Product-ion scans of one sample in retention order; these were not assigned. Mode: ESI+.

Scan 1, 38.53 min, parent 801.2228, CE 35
strong (>30%): 301.1096
medium (5-30%): 286.1598

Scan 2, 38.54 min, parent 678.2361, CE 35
strong (>30%): 383.7643 544.4328 556.4695 630.1555 633.5606 645.4000 659.2938 660.1870 662.5142 669.1904

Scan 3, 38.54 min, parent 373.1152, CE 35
strong (>30%): 343.0314 355.1337
medium (5-30%): 179.0320 211.1121 219.1041 313.1947 325.1750 337.1767
weak (<5%): 196.9942 284.2127

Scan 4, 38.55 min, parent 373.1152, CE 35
strong (>30%): 343.1067 355.1710
medium (5-30%): 179.1230 201.0492 211.1022 219.0248 325.0697 337.0659
weak (<5%): 363.8698

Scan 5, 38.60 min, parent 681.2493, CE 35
strong (>30%): 249.1203 380.9521
medium (5-30%): 363.2393 543.1254 650.3803 663.4009
weak (<5%): 662.3372

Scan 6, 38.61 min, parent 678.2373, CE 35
strong (>30%): 462.0237 497.1401 623.2880 634.4479 659.9212
medium (5-30%): 347.1506 493.2084 545.4041 629.8257 660.5421

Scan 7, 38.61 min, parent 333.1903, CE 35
strong (>30%): 279.1772 297.1567 315.0932
medium (5-30%): 135.0478 144.9454 163.0018 243.2342 261.1359
weak (<5%): 249.0516

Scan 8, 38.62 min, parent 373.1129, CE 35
strong (>30%): 343.0682 355.2800
medium (5-30%): 179.0539 211.1044 219.0038 313.2516 325.1998 329.2626 341.3394
weak (<5%): 337.3392

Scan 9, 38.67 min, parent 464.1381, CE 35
strong (>30%): 302.0556
medium (5-30%): 213.0143 303.2116 377.2198

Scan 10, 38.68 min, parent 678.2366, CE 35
strong (>30%): 430.3087 479.2280 515.4188 516.1523 633.2344 659.6755 660.4688 668.7203
medium (5-30%): 657.7044 665.8693

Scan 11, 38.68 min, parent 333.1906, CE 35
strong (>30%): 279.1838 297.1241 315.1057
medium (5-30%): 135.1263 144.9928 162.9577 243.0964 261.1670
weak (<5%): 126.9306 249.1472

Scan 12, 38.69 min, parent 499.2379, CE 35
strong (>30%): 335.1041 481.2023
medium (5-30%): 331.0767 333.2575 338.8607 376.0741 455.4049 463.3849 480.3963
weak (<5%): 319.2194

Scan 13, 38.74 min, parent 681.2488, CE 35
strong (>30%): 249.1019
medium (5-30%): 250.1756 363.1783 381.0172 382.1046 543.1454 544.0340 650.3331 663.4042 664.4072

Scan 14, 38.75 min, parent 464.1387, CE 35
strong (>30%): 302.1287
medium (5-30%): 213.0672 303.1989 377.2492 445.3706 446.2730
weak (<5%): 304.3416 378.2780

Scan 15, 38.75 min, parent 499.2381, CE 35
strong (>30%): 482.5240 483.4065
medium (5-30%): 339.2143 345.2159 395.9992 411.3268 457.0921 464.3428 465.3683 484.8961

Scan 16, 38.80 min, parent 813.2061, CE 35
strong (>30%): 271.2107 433.2853 519.1497 650.5067 651.3245 769.5052 794.5161 795.2895
medium (5-30%): 637.4629 680.7794

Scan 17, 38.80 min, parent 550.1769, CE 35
strong (>30%): 230.9748 249.0856 338.9373 389.0701 407.0518 424.8595
medium (5-30%): 303.0620 406.4008 497.0526 531.5308

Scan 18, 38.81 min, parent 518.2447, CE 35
strong (>30%): 163.1372 500.5276
medium (5-30%): 310.2003 324.9309 338.9921 474.2437 482.3283 501.3952
weak (<5%): 321.1455 389.1819

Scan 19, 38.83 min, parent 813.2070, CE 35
strong (>30%): 271.2066 519.1331 650.4936 651.3703 681.1407 795.1846
medium (5-30%): 433.2657 456.4318 563.6933 794.3381

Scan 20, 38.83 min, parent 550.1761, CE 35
strong (>30%): 230.9721 249.0314 303.0110 339.0459 389.2471 407.0858 424.8571
medium (5-30%): 321.2122 374.2554 496.9737

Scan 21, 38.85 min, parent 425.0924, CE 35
strong (>30%): 202.1651 262.1464 263.2114 310.2901 389.0373 407.3688 415.6740
medium (5-30%): 231.0098 381.2119 416.3775

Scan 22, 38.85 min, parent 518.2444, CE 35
strong (>30%): 163.1047 500.2805
medium (5-30%): 310.2131 325.0533 338.8442 389.2139 464.4992 474.3581 501.1121 509.2815

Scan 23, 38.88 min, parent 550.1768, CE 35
strong (>30%): 231.0836 248.9430 302.9460 339.0126 389.0738 406.9628 424.9984
medium (5-30%): 320.9765 424.3961 497.0500

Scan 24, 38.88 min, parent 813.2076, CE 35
strong (>30%): 433.1571 519.2177 651.0949 681.0319 795.4501
medium (5-30%): 271.1375 679.4439 681.6811 734.9177 794.6408

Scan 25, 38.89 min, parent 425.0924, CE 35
strong (>30%): 263.2195 389.1778 406.4021 407.2348
medium (5-30%): 262.2467 285.1793 325.0312 379.2314 388.1281 408.2889

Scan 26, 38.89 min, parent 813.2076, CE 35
strong (>30%): 433.2195 434.2440 520.3356 595.3978 651.2612 652.2487 767.1634 770.6416 795.5964 796.3555

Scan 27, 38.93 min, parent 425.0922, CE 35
strong (>30%): 263.1343 406.3103 407.0595
medium (5-30%): 230.9382 302.9792 310.2010 370.8781 388.3961 389.1318 416.3170

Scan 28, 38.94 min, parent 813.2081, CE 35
strong (>30%): 271.1756 433.2142 434.2026 651.2905 652.3276 663.0167 682.1048 698.5549 795.7498
medium (5-30%): 784.1018

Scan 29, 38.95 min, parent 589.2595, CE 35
strong (>30%): 249.1177 363.2177 380.9326 543.1218
medium (5-30%): 378.3939 456.4615 525.3586 570.4695 571.3032 579.9611

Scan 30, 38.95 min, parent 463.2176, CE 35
strong (>30%): 301.0771 331.2204 377.3338 419.3669 445.2854
medium (5-30%): 169.0176 339.8804 402.2140 409.3515 427.2976

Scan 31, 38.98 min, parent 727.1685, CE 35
strong (>30%): 317.1247 479.2245 565.1221 595.2952 708.3608 709.2189
medium (5-30%): 433.4153 672.3367 681.3430 682.5909

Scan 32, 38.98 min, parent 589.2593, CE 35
strong (>30%): 249.1408 380.8970 543.2223
medium (5-30%): 363.1056 456.3223 457.1722 503.0883 542.5591 558.4952 570.5427

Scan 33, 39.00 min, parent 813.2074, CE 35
strong (>30%): 271.1459 272.2051 433.2231 434.2786 596.3178 651.2239
medium (5-30%): 595.3824 652.1547 682.1003 698.4105

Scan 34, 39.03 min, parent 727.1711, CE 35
strong (>30%): 317.1718 479.1580 565.1985
medium (5-30%): 271.1850 433.2062 475.5076 547.1913 595.2108 708.3815 709.5209

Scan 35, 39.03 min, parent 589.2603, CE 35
strong (>30%): 249.1740 363.2707 381.0724 543.2591
medium (5-30%): 456.4401 457.2527 558.4284 570.3697 571.4442
weak (<5%): 426.3882

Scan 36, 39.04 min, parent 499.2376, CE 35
strong (>30%): 335.2319 463.2406 481.2951
medium (5-30%): 319.2213 320.9012 333.3313 337.2864 445.5059 455.1591 480.6647

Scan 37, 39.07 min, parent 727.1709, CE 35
strong (>30%): 317.2275 565.1631
medium (5-30%): 425.3585 433.1875 479.4113 595.1561 602.9508 708.3521 709.3499 713.5876

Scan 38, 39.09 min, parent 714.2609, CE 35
strong (>30%): 678.8814
medium (5-30%): 323.2546 341.1786 430.6607 696.4911 698.9479 702.0837
weak (<5%): 260.1806 679.6054

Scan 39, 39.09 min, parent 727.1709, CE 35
strong (>30%): 317.2098 564.9797 566.2756 595.0767
medium (5-30%): 433.3334 434.3613 480.3192 587.8682 679.0956 710.5872

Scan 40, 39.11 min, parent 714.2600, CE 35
strong (>30%): 678.6357 679.2720 696.4476
medium (5-30%): 311.3286 323.2635 341.1053 363.4389 405.1375 537.2557 581.6453

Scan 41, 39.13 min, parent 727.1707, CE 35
strong (>30%): 317.1984 318.3123 565.3315 566.2776 710.2363
medium (5-30%): 271.0142 433.2562 598.3812 692.3956 709.5266

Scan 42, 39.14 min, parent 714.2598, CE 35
strong (>30%): 323.2642 679.1071
medium (5-30%): 311.3341 341.0685 405.0782 585.4265 632.9890 677.5573 678.3906 696.4112

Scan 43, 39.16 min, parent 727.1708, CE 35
strong (>30%): 271.2932 317.2405 433.0724 565.1679 566.1445 595.1242 709.3290 710.3511
medium (5-30%): 479.5762 654.9940

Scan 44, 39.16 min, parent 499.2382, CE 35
strong (>30%): 335.2072 463.2943 481.3154
medium (5-30%): 333.2190 337.0352 338.9804 367.2670 445.4154 480.5486 490.0330

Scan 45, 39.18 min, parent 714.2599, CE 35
strong (>30%): 679.0013
medium (5-30%): 311.1783 323.1898 341.4008 625.0185 671.4388 677.6105 680.1031 692.5461 696.3331

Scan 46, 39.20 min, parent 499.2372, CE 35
strong (>30%): 463.3899 481.3043
medium (5-30%): 333.3303 335.2077 337.0564 367.2473 445.2812 480.5472
weak (<5%): 323.3685

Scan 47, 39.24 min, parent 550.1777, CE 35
strong (>30%): 231.0134 320.9438 339.1717 389.0635 406.9835 424.7861 532.2281
medium (5-30%): 303.1282 374.1329 496.9771

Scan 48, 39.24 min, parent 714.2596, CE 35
strong (>30%): 680.0485 681.0909
medium (5-30%): 312.2202 323.1518 342.3183 504.2712 626.0121 630.2350 678.9918 698.0431

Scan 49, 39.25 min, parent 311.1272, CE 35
strong (>30%): 279.1148
medium (5-30%): 187.1116 247.1305 251.2005 296.1044

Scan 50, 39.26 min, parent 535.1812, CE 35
strong (>30%): 287.2034 355.1352 517.0242
medium (5-30%): 294.8490 337.2052 403.2620 405.3364 499.1960 523.2358 525.8987

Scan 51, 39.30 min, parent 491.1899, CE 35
strong (>30%): 323.1464 329.2088 455.2729 472.3250 473.4164
medium (5-30%): 161.1696 162.9799 324.2523 335.2436 341.0707

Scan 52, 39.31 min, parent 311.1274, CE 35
strong (>30%): 279.1673
medium (5-30%): 187.1604 251.2126 296.1396
weak (<5%): 137.0202 283.1645

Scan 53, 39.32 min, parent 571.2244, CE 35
strong (>30%): 376.8646 395.2765 424.7571 448.2073 507.0372 525.2158 527.1369 552.4736 553.3229
medium (5-30%): 441.0278

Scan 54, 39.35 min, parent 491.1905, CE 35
strong (>30%): 161.0019 163.0939 311.1414 323.1603 329.1445 341.1663 455.2290 472.2548 473.2451
medium (5-30%): 443.0403

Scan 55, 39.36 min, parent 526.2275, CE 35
strong (>30%): 491.0091
medium (5-30%): 187.0968 310.9981 323.2526 341.0995 359.1144 364.2132 473.3234 489.6572 508.2764

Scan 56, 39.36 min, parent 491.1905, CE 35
strong (>30%): 161.0820 163.0001 311.2320 312.1809 323.1325 324.2562 330.1204 341.0895 473.2735 474.3504

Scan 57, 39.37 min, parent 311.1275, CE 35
strong (>30%): 279.1283
medium (5-30%): 187.1317 247.1165 251.1000 296.1201
weak (<5%): 137.0736

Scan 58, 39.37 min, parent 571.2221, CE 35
strong (>30%): 231.0854 377.1411 395.0532 424.9985 507.0340 552.3774 553.3013
medium (5-30%): 308.1034 406.8079 535.2437

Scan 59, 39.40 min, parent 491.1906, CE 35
strong (>30%): 161.1334 162.9473 311.2745 323.1981 341.2087 455.3528 473.3667
medium (5-30%): 187.0687 217.0700 472.4102

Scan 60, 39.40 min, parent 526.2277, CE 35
strong (>30%): 490.9250
medium (5-30%): 311.1843 323.2607 341.1954 364.4230 473.1117 517.0438

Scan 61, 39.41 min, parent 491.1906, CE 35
strong (>30%): 160.9870 163.0889 311.1672 323.1663 324.2574 341.0859 473.1465 474.2672
medium (5-30%): 455.1830 456.3136

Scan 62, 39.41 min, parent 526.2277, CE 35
strong (>30%): 351.2253 491.0920 492.1663 509.3235
medium (5-30%): 342.1616 349.1531 359.1645 364.4327 365.3198 463.0853

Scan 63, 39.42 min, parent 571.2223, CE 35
strong (>30%): 358.9744 377.0764 395.1226 552.4209 553.3024
medium (5-30%): 231.0382 424.7512 505.8998 509.2114 554.2844

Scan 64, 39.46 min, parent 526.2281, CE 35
strong (>30%): 341.1076 491.1825
medium (5-30%): 311.1600 323.0629 359.2109 364.3103 473.2468 490.3158
weak (<5%): 461.6938 508.0496

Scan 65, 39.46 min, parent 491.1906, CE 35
strong (>30%): 161.0867 162.9914 217.0457 311.1383 323.1522 324.2509 341.1559 455.2134 473.2495 474.1563

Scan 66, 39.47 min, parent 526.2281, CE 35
strong (>30%): 351.2803 365.3704 491.1346 492.1293 509.3745
medium (5-30%): 349.1320 363.1451 364.2556 398.1266 508.4160

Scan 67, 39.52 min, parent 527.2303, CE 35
strong (>30%): 351.2643 365.2555 490.9015 509.2916
medium (5-30%): 363.3522 364.2598 452.4977 474.3359 491.7165 492.3265

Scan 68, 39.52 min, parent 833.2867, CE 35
strong (>30%): 473.1863 634.9539 652.4567 657.4109 694.9377 760.3792 788.4036 789.4078 814.7733 815.5492

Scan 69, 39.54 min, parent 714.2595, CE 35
strong (>30%): 311.3171 537.2373 577.5065 656.6730 678.6371 679.2697 696.2476
medium (5-30%): 293.0853 341.1561 589.2637

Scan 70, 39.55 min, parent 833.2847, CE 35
strong (>30%): 685.4999 700.4357 701.3716 704.3437 740.0809 750.1429 772.7416 777.9908 814.3149 821.4472

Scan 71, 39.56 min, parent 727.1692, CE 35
strong (>30%): 317.1199 479.0897 565.1693
medium (5-30%): 461.2375 579.5443 636.6163 664.6710 683.5363 708.5052 709.3079

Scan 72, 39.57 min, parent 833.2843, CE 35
strong (>30%): 463.3364 559.0269 642.9314 670.4531 695.0878 765.8245 772.5569 789.7383 802.5408 815.4279

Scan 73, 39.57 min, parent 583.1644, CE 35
strong (>30%): 564.2794 565.2512
medium (5-30%): 226.8842 347.2640 350.7399 402.3082 450.1686 539.2914 547.1835 549.1868

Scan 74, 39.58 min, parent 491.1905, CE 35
strong (>30%): 474.3347 475.2132
medium (5-30%): 160.9485 311.2850 324.2356 331.2067 343.3153 355.1799 433.2939 457.2878

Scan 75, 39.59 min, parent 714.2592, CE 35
strong (>30%): 537.7361 679.0204 696.5279 697.6307
medium (5-30%): 311.0666 356.3911 564.0123 568.5876 593.2693 695.5551

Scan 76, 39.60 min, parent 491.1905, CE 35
strong (>30%): 475.3382
medium (5-30%): 312.2192 324.0527 342.8785 355.2173 411.7853 433.2262 447.3089 474.2376 484.4253

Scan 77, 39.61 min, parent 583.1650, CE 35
strong (>30%): 420.2444 564.3749 565.4695
medium (5-30%): 227.0265 421.3960 517.7688 518.7635 521.2473 546.1536 553.8181

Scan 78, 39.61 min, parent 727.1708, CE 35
strong (>30%): 317.2245 479.0652 565.1858
medium (5-30%): 421.9120 433.2792 463.9010 547.3522 660.8832 691.2316 709.3107

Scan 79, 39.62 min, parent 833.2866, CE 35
strong (>30%): 573.2527 589.2791 702.4394 790.2849 807.6320 816.4036 822.3526
medium (5-30%): 769.6133 784.7355 824.4217

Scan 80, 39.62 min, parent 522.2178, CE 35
strong (>30%): 163.1338 325.1554 342.2548 342.9030 360.2560 504.1468
medium (5-30%): 247.1738 359.2651 419.9785 477.2056

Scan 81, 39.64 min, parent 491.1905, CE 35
strong (>30%): 475.3298
medium (5-30%): 163.0194 289.1818 324.3475 343.1408 417.2981 448.1188 457.5107 463.0855 474.3707

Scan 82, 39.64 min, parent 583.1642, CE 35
strong (>30%): 449.9360 517.6661 564.4125 565.4004
medium (5-30%): 227.0887 419.9520 452.2646 516.8265 538.8422 563.1226

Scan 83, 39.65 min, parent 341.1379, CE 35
strong (>30%): 136.9478 323.1622
medium (5-30%): 161.0222 175.0893 217.1342 263.2125 291.1353 309.1804 311.1343
weak (<5%): 187.0916

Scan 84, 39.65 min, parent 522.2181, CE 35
strong (>30%): 163.0723 325.1190 343.1235 504.3420
medium (5-30%): 259.2927 359.4241 360.2161 448.2244 497.5495 513.4842

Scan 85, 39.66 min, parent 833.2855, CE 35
strong (>30%): 382.7300 430.2018 535.2489 567.5542 605.0249 671.2079 731.1948 815.4086 816.2523 822.5928

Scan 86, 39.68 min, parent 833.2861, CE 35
strong (>30%): 356.3389 400.4146 551.4254 703.5321 806.0628 816.3616
medium (5-30%): 538.5495 739.0627 773.7632 809.7968

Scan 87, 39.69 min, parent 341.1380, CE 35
strong (>30%): 291.2303 309.2166 323.1408
medium (5-30%): 137.0596 160.9879 175.1026 187.1328 217.1216 311.1314

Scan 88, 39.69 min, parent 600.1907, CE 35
strong (>30%): 581.3629 582.3853
medium (5-30%): 435.3845 437.8344 453.2044 485.3561 534.8942 554.4925 573.7484 590.5261

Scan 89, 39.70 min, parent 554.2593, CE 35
strong (>30%): 311.2127 323.2422 341.1232 490.9770
medium (5-30%): 161.0207 359.1619 378.1004 455.2561 473.2648 536.2692

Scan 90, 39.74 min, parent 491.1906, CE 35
strong (>30%): 160.9992 163.0931 311.1155 323.1598 341.2068 455.1667 473.2386
medium (5-30%): 187.0992 217.1082 425.2279

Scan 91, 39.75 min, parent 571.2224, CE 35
strong (>30%): 376.9315 394.9227 424.8629 552.2972 553.2736
medium (5-30%): 231.1387 308.2858 359.3907 504.7961 534.6597

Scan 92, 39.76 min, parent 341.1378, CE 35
strong (>30%): 323.1324
medium (5-30%): 137.0493 161.1018 175.0557 187.0119 217.0519 291.2243 309.2011 311.1935

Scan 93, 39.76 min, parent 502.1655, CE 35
strong (>30%): 310.1238
medium (5-30%): 181.0264 193.0364 397.3660

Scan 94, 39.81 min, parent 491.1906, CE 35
strong (>30%): 161.0274 163.0846 311.1419 323.2200 341.1964 455.1796 473.3344
medium (5-30%): 187.0882 217.0858 443.3467

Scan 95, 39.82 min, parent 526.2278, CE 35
strong (>30%): 341.1168 490.4352 491.1542
medium (5-30%): 311.2022 323.2377 359.1084 473.3470 508.3353

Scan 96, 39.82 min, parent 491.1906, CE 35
strong (>30%): 160.9900 162.9881 323.2679 324.1446 473.3556
medium (5-30%): 174.9373 311.1777 341.0301 455.3832 474.2545

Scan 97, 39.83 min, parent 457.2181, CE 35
strong (>30%): 249.1424
medium (5-30%): 411.1718

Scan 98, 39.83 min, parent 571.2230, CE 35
strong (>30%): 231.0590 358.6951 359.3173 377.0821 394.8852 424.6902 552.2190 553.1709
medium (5-30%): 535.3127 562.0934

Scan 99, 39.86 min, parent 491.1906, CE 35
strong (>30%): 161.0461 163.0940 311.2304 323.2188 341.0703 455.2092 473.3070
medium (5-30%): 187.0388 216.9887 472.3638

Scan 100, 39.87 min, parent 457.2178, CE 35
strong (>30%): 249.1414
medium (5-30%): 411.1388
weak (<5%): 426.3214

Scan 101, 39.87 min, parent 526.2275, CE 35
strong (>30%): 491.0082 508.2167
medium (5-30%): 311.2554 323.2274 341.2513 358.8405 364.2540 365.3657 460.4043 461.5427

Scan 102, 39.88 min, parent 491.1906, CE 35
strong (>30%): 161.0318 163.0925 164.0384 311.1699 323.1152 324.2567 341.2519 456.2484 473.3856 474.3514

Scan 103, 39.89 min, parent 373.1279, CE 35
strong (>30%): 343.0616 355.1355
medium (5-30%): 137.0960 219.0082 299.2345 325.2145
weak (<5%): 329.2001

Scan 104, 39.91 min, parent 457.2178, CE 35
strong (>30%): 249.0789
medium (5-30%): 411.1557

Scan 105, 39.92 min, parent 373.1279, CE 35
strong (>30%): 343.2026 355.2033
medium (5-30%): 218.9978 311.2458 313.1654 323.1823 325.1782
weak (<5%): 344.7222 364.0098

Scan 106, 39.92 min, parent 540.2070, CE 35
strong (>30%): 372.9273 382.2007 504.5542 521.6891 522.3957
medium (5-30%): 355.3718 417.2767 523.2051 525.5732 530.9041

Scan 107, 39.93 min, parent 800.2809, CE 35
strong (>30%): 230.9862 393.0395 410.7549
medium (5-30%): 249.0136 319.1609 357.0234 374.9490 441.0577 458.5308 782.2574

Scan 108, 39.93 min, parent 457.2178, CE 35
strong (>30%): 249.1317
medium (5-30%): 250.1574 411.1511 426.2928

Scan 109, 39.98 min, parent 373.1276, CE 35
strong (>30%): 343.1020 355.1778
medium (5-30%): 219.0043 313.1042 325.2323

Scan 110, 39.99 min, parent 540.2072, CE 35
strong (>30%): 355.2020 373.0752 505.1140 521.5450 522.4787
medium (5-30%): 372.0290 382.2913 411.1565 454.1236 504.4930

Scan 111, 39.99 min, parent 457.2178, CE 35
strong (>30%): 249.1154
medium (5-30%): 250.2100 411.1777 426.2938

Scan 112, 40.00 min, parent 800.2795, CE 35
strong (>30%): 319.0721 375.1683 392.8651 410.9857 459.0737
medium (5-30%): 231.0877 248.8225 357.1929 423.1035 441.1851

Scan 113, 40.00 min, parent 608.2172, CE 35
strong (>30%): 231.0187 374.9955 393.0807 410.4088 411.0948 590.4020
medium (5-30%): 428.9120 561.1777 589.2314 591.0599

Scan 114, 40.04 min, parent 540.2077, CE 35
strong (>30%): 355.1111 372.9650 504.8635 522.2969
medium (5-30%): 249.0156 343.2028 382.3787 390.7151 530.5106 531.4924

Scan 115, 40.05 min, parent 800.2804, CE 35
strong (>30%): 319.2115 375.0493 393.0970 410.9292
medium (5-30%): 230.9644 248.9289 357.1157 423.2065 441.0186 459.1078

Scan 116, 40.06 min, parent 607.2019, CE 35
strong (>30%): 344.2345 411.0031 431.3224 474.3102 561.0943 588.4314 589.3643
medium (5-30%): 426.3536 570.2796 578.6999

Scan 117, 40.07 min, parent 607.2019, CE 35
strong (>30%): 375.0074 392.9551 410.4161 411.0278 590.7249
medium (5-30%): 231.1349 248.9593 428.7861 560.9753 589.2956

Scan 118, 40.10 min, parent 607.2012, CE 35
strong (>30%): 410.7303 431.1506 561.1707 588.3278 589.2386
medium (5-30%): 445.0640 473.4127 491.1135 570.2476 571.3641

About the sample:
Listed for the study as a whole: Petroselinum crispum, blank sample
Acquired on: LTQ-FT (Thermo Fisher Scientific)
This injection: treatment: cultivation shelf grown, 34S labeled; organism: Petroselinum crispum; cultivar: Paramount
Study: LC-MS analysis of parsley
Repository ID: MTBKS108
